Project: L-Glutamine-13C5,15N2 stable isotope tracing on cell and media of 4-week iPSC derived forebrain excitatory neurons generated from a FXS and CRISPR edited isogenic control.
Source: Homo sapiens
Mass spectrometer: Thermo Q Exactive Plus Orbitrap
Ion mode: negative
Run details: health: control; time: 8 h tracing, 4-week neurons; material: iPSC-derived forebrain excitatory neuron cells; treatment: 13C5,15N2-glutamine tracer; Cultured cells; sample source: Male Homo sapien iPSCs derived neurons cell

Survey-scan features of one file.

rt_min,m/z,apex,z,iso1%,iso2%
12.01,135.019,3.4e5,-,-,-
12.01,149.035,3.3e5,-,-,-
12.01,176.057,3.2e5,-,-,-
12.01,172.051,3.2e5,-,-,-
12.01,137.046,3.1e5,-,-,-
12.01,162.078,3.0e5,-,-,-
12.01,190.062,2.9e5,-,-,-
12.01,217.073,2.7e5,-,-,-
12.01,176.082,2.6e5,-,-,-
12.01,212.057,2.4e5,-,-,-
12.01,215.093,2.4e5,-,-,-
12.01,146.046,2.2e5,-,-,-
12.01,220.084,2.1e5,-,-,-
12.01,123.030,2.0e5,-,-,-
12.01,218.104,1.9e5,-,-,-
12.01,194.057,1.8e5,-,-,-
12.01,206.068,1.8e5,-,-,-
12.01,197.083,1.8e5,-,-,-
12.01,215.068,1.7e5,-,-,-
12.01,125.071,1.7e5,-,-,-
12.01,215.057,1.6e5,-,-,-
12.01,108.032,1.5e5,-,-,-
12.01,192.088,1.4e5,-,-,-
12.01,170.072,1.3e5,-,-,-
12.01,238.085,1.3e5,-,-,-
12.01,167.045,1.3e5,-,-,-
12.01,195.067,1.3e5,-,-,-
12.01,156.041,1.3e5,-,-,-
12.01,127.014,1.2e5,-,-,-
12.01,139.061,1.2e5,-,-,-
12.01,131.060,1.1e5,-,-,-
12.01,93.027,1.1e5,-,-,-
12.01,165.066,1.1e5,-,-,-
12.01,204.052,1.1e5,-,-,-
12.01,112.003,1.1e5,-,-,-
12.01,107.060,1.0e5,-,-,-
12.01,140.034,1.0e5,-,-,-
12.01,124.059,9.9e4,-,-,-
12.01,252.090,9.5e4,-,-,-
12.01,185.057,9.4e4,-,-,-
12.01,272.116,9.0e4,-,-,-
12.04,174.067,5.5e5,-,-,-
12.04,218.068,2.8e5,-,-,-
12.04,219.088,2.6e5,-,-,-
12.04,214.109,1.2e5,-,-,-
12.04,256.095,9.4e4,-,-,-
12.06,158.046,5.8e5,-,-,-
12.06,185.083,5.2e5,-,-,-
12.06,147.030,4.8e5,-,-,-
12.06,193.072,4.8e5,-,-,-
12.06,89.013,4.5e5,-,-,-
12.06,176.046,4.2e5,-,-,-
12.06,196.062,4.1e5,-,-,-
12.06,199.062,4.0e5,-,-,-
12.06,211.073,3.6e5,-,-,-
12.06,158.071,3.5e5,-,-,-
12.06,155.035,3.5e5,-,-,-
12.06,255.100,3.4e5,-,-,-
12.06,213.078,2.7e5,-,-,-
12.06,239.105,2.6e5,-,-,-
12.06,230.068,2.6e5,-,-,-
12.06,182.047,2.5e5,-,-,-
12.06,170.046,2.5e5,-,-,-
12.06,189.041,2.5e5,-,-,-
12.06,188.094,2.4e5,-,-,-
12.06,192.077,2.2e5,-,-,-
12.06,172.070,2.0e5,-,-,-
12.06,137.054,1.9e5,-,-,-
12.06,187.073,1.9e5,-,-,-
12.06,123.038,1.7e5,-,-,-
12.06,188.082,1.7e5,-,-,-
12.06,119.043,1.6e5,-,-,-
12.06,180.041,1.5e5,-,-,-
12.06,152.082,1.4e5,-,-,-
12.06,145.040,1.4e5,-,-,-
12.06,234.100,1.4e5,-,-,-
12.06,196.072,1.2e5,-,-,-
12.06,208.062,1.1e5,-,-,-
12.06,222.078,1.1e5,-,-,-
12.06,238.074,1.1e5,-,-,-
12.06,235.084,1.1e5,-,-,-
12.06,96.019,1.1e5,-,-,-
12.06,226.085,1.1e5,-,-,-
12.06,283.095,1.1e5,-,-,-
12.06,249.090,1.0e5,-,-,-
12.06,188.065,1.0e5,-,-,-
12.06,265.085,1.0e5,-,-,-
12.06,253.121,9.8e4,-,-,-
12.06,199.081,9.0e4,-,-,-
12.06,247.095,8.9e4,-,-,-
12.08,153.066,2.0e5,-,-,-
12.13,78.958,9.8e4,-,-,-
12.23,285.123,1.2e5,-,-,-
12.23,213.186,9.8e4,-,-,-
12.23,106.043,9.7e4,-,-,-
12.23,170.072,9.0e4,-,-,-
12.25,249.146,2.0e5,-,-,-
12.28,114.018,5.5e5,-,-,-
12.28,211.106,1.7e5,-,-,-
12.28,124.059,9.8e4,-,-,-
